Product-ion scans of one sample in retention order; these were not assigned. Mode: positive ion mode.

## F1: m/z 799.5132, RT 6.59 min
799.513 100
407.235 48
488.294 33
663.409 14
489.298 13
408.239 12
279.146 10
739.451 8
283.007 6
523.472 6
664.411 5
219.108 5
740.451 5
537.486 4
577.341 4
579.349 4
198.957 3
401.200 3
524.481 3
360.206 3
429.194 2
169.066 2
797.023 2
651.410 2
624.417 2

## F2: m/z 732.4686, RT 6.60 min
732.469 100
730.453 23
194.984 5
676.406 5
677.410 3
674.387 1

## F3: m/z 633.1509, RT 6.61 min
633.150 100
357.059 40
355.060 21
301.049 20
356.061 18
223.048 18
225.030 17
358.061 17
284.997 16
299.050 14
224.048 12
300.051 11
285.999 11
361.017 10
286.996 10
360.019 9
227.024 7
268.989 4
283.033 4
359.059 4
431.078 4
226.034 4
167.034 4
343.000 4
266.987 4
359.024 4
267.988 4
631.427 4

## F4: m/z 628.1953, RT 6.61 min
355.060 100
299.050 71
284.996 64
223.047 56
356.059 41
225.027 32
359.021 30
625.035 24
266.987 22
300.050 22
357.060 18
224.047 15
73.014 14
281.037 14
285.996 13
167.033 13
429.086 12
360.017 12
371.095 12
207.017 10
226.029 10
358.063 9
286.996 9
341.006 8
301.044 7
372.097 7
221.061 7
297.068 6

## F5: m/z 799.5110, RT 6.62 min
799.510 100
407.231 54
488.296 49
663.410 17
283.006 16
489.300 15
739.450 12
578.354 10
408.237 10
523.471 10
577.352 8
151.048 8
279.147 8
219.104 8
447.208 8
91.009 7
429.196 6
740.453 6
652.422 6
664.421 6
579.355 4
373.204 4
402.196 4
732.465 4
123.092 3
490.302 3
409.266 3

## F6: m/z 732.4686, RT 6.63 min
732.468 100
730.453 36
194.984 8
676.406 7
677.409 3
674.390 3
537.487 2

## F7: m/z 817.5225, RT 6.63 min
817.523 100
761.463 4
283.009 2
813.527 2
762.453 1
523.483 1

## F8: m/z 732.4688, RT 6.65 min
732.468 100
730.453 57
194.985 10
676.404 7
674.389 5
537.488 3

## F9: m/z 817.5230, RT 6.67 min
817.524 100
814.528 9
283.008 5
761.470 5
407.230 4
198.954 3
813.540 3

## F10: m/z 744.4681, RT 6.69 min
744.468 100
194.984 11
688.404 6
689.405 3
690.418 3
551.499 2
614.333 1
622.028 1
741.462 1
552.509 1
195.991 1
573.491 1
691.422 1

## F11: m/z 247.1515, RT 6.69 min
124.061 100
148.064 23
120.055 14
154.051 9
165.089 7
107.033 5
103.026 4

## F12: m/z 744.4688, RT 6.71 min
744.469 100
194.984 9
688.408 5
689.400 2
551.501 2
690.416 2
632.351 1
622.026 1
614.325 1
362.152 1
552.505 1
198.959 1

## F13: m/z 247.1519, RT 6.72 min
124.061 100
148.064 26
154.050 16
120.056 12
107.032 10
98.031 9
165.092 8
125.063 7
172.091 4

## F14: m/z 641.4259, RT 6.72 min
233.065 100
307.070 94
263.077 87
261.062 87
289.131 82
317.128 80
215.054 80
279.074 78
219.049 73
235.080 50
243.049 38
275.113 36
217.068 35
187.057 26
290.134 26
363.207 25
391.204 24
335.140 23
280.078 22
318.131 21
289.059 21
245.065 21
189.071 20
325.078 19
261.133 19
173.038 18
308.074 16
264.082 15

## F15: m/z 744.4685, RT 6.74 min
744.468 100
194.984 19
688.405 7
551.501 4
689.399 3
622.030 2
573.482 2
413.259 1
741.438 1
690.429 1
614.313 1
105.040 1

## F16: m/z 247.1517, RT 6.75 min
124.061 100
148.064 25
107.033 12
120.055 11
165.092 8
125.064 7
154.052 7
83.029 4

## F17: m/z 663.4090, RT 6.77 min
663.408 100
607.345 8
279.144 4
608.349 2
533.269 1
407.233 1
609.348 1
551.280 1
521.308 1

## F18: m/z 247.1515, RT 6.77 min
124.061 100
148.064 17
120.055 13
154.049 7
125.065 6
165.092 5

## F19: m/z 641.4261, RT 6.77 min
289.131 100
317.127 83
215.053 81
233.064 50
261.062 37
391.205 35
187.055 35
307.071 30
279.072 27
363.208 26
263.075 23
219.048 22
243.052 22
216.057 21
235.079 20
290.134 20
217.068 18
261.135 17
275.116 16
392.207 15
335.135 15
307.141 15
308.073 11
191.050 11
318.132 11
262.063 10
325.082 9
173.040 9

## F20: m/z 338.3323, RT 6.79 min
97.072 100
83.054 79
135.092 72
121.075 70
149.109 54
107.057 50
100.047 49
111.053 47
95.056 45
93.040 43
69.036 43
81.038 42
338.331 38
97.036 36
111.089 36
128.081 33
109.073 31
125.070 30
114.064 30
163.127 27
142.099 26
86.030 23
139.088 22
321.303 22
303.292 20
296.319 20
177.143 20
153.104 19

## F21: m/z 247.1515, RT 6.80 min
124.061 100
148.064 28
120.054 14
154.052 11
107.032 9
165.092 9
125.064 5
83.031 4

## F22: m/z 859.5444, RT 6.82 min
859.544 100
523.468 2

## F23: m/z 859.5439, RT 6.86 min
859.544 100
804.484 2
857.180 2
184.867 2
194.980 2

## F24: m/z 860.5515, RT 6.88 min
860.553 100
858.535 18
804.501 2
805.486 1
523.422 1

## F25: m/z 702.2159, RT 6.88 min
355.060 100
359.019 62
299.049 54
356.060 36
223.046 33
284.996 29
371.093 22
225.026 21
429.085 19
360.020 18
357.058 16
194.984 15
286.000 15
300.051 14
281.039 13
341.008 12
430.083 12
361.018 9
266.986 9
372.095 9
149.022 8
286.995 8
445.113 8
373.083 8
297.069 7
224.048 7
301.048 6
167.034 5

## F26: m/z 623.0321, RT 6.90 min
540.003 100
623.031 78
477.985 39
558.014 32
393.965 26
475.989 26
455.983 20
413.971 15
331.944 14
415.965 14
351.951 10
541.006 10
289.932 8
457.977 6
329.948 5
353.949 5
395.958 5
291.927 5
290.915 5
287.935 4
269.924 4
373.956 4
333.940 4

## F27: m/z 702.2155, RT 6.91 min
355.061 100
299.050 55
359.021 48
356.061 44
223.047 43
284.998 38
225.026 26
357.057 23
429.082 20
341.008 17
371.093 16
300.050 16
360.021 12
281.040 12
286.000 11
194.984 10
301.049 10
361.019 10
297.071 10
430.086 10
372.095 10
266.986 10
224.047 9
73.014 8
373.084 8
286.996 8
431.081 7
149.021 7

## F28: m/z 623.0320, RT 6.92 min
540.004 100
623.031 80
477.985 39
558.014 34
393.963 23
475.990 22
455.982 20
415.966 14
331.945 14
413.970 13
541.006 10
351.951 9
289.931 9
457.978 7
395.961 5
478.984 4
353.948 4
287.936 4
329.949 4
291.927 4
269.924 4
373.957 4

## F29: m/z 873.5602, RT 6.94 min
873.559 100
872.550 4

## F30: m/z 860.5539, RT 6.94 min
860.555 100
858.539 39
804.488 3
311.248 2

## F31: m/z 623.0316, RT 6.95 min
540.004 100
623.032 89
477.986 42
558.015 36
393.964 25
475.990 24
455.983 22
413.972 16
331.945 14
415.966 14
541.006 11
351.952 10
457.979 8
289.931 7
373.957 6
329.947 5
311.937 5
353.947 5
291.926 5
287.935 5
395.960 4
290.916 4
333.941 4
125.966 4

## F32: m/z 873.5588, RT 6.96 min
873.559 100
872.555 10
873.408 1

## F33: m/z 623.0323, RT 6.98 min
540.004 100
623.032 83
477.986 39
558.015 34
393.963 25
475.990 24
455.984 22
413.970 17
415.967 15
331.945 15
351.951 11
541.007 10
289.931 7
457.979 7
290.916 5
291.927 5
373.957 5
395.960 5
269.923 5
329.949 4
349.958 4

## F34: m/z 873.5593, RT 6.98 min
873.560 100
817.491 1

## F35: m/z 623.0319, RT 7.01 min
540.004 100
623.032 80
477.986 37
558.015 33
393.964 23
455.983 21
475.990 20
413.971 15
415.966 15
331.944 13
351.951 9
541.007 9
289.930 7
269.923 6
457.979 6
353.946 5
395.962 5
287.935 5
329.947 4
290.915 4
291.927 4
373.956 4
333.940 4

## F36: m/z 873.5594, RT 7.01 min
873.559 100
816.493 1

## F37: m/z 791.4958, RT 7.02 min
791.495 100
735.431 5
736.439 2
661.354 1
679.370 1
171.041 1

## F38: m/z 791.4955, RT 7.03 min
791.496 100
735.431 6
736.436 2
661.359 1
679.370 1

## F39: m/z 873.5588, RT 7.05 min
873.560 100
816.497 2
817.483 1
557.303 1

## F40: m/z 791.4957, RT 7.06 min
791.495 100
735.433 6
736.438 2
737.437 1
661.352 1
679.377 1

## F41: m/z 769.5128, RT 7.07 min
333.087 100
389.152 72
445.215 56
379.094 52
315.075 50
269.067 46
351.098 39
343.145 35
371.139 30
435.161 28
446.218 25
334.091 24
287.078 22
361.084 22
305.088 21
417.218 20
270.070 20
463.230 17
380.095 15
241.071 15
181.031 14
344.147 14
519.291 14
289.095 13
316.079 12
361.157 12
315.150 12
335.105 11

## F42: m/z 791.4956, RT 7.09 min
791.495 100
735.431 5
736.435 2
661.358 1
679.367 1

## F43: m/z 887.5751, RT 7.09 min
887.575 100
105.042 1
122.070 1
194.986 1

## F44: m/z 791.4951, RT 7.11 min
791.495 100
735.431 5
736.434 2
661.355 1
737.434 1
679.363 1

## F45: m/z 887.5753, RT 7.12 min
887.576 100
194.985 1

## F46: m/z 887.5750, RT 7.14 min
887.575 100
194.983 1

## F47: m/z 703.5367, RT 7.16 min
369.256 100
145.027 53
387.267 33
194.984 28
370.259 26
225.205 24
109.001 23
109.074 23
123.090 21
127.013 21
111.090 18
95.056 16
207.193 16
125.106 15
81.039 14
299.246 14
137.108 14
151.125 13
355.060 12
84.996 12
388.271 11
243.216 11
355.238 11
226.208 7
300.253 7
211.188 7
509.456 7
299.050 6

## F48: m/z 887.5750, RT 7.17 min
887.575 100
194.984 2
717.463 1
369.255 1
388.272 1

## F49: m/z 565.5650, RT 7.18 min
282.267 100
310.299 96
311.303 24
299.294 20
283.269 18
327.326 17
281.283 17
309.315 14
300.297 7
565.562 4

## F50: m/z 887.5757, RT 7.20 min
887.575 100
194.983 1
370.256 1

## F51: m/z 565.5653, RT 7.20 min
282.267 100
310.300 96
283.270 24
311.303 23
299.293 21
327.326 20
309.315 17
281.283 16
328.331 8
300.297 5
565.564 4

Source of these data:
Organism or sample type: Micrococcus sp.
Acquired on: impact HD
Preparation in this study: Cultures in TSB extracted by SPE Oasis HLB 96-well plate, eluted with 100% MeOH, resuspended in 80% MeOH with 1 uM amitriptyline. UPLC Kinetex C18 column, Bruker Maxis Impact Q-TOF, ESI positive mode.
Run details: material: culture extract of skin isolate; medium: TSB; setting: human skin isolate; extract: SPE HLB, 100% MeOH elution
Study: Human Skin Microbiome Isolates
Tags: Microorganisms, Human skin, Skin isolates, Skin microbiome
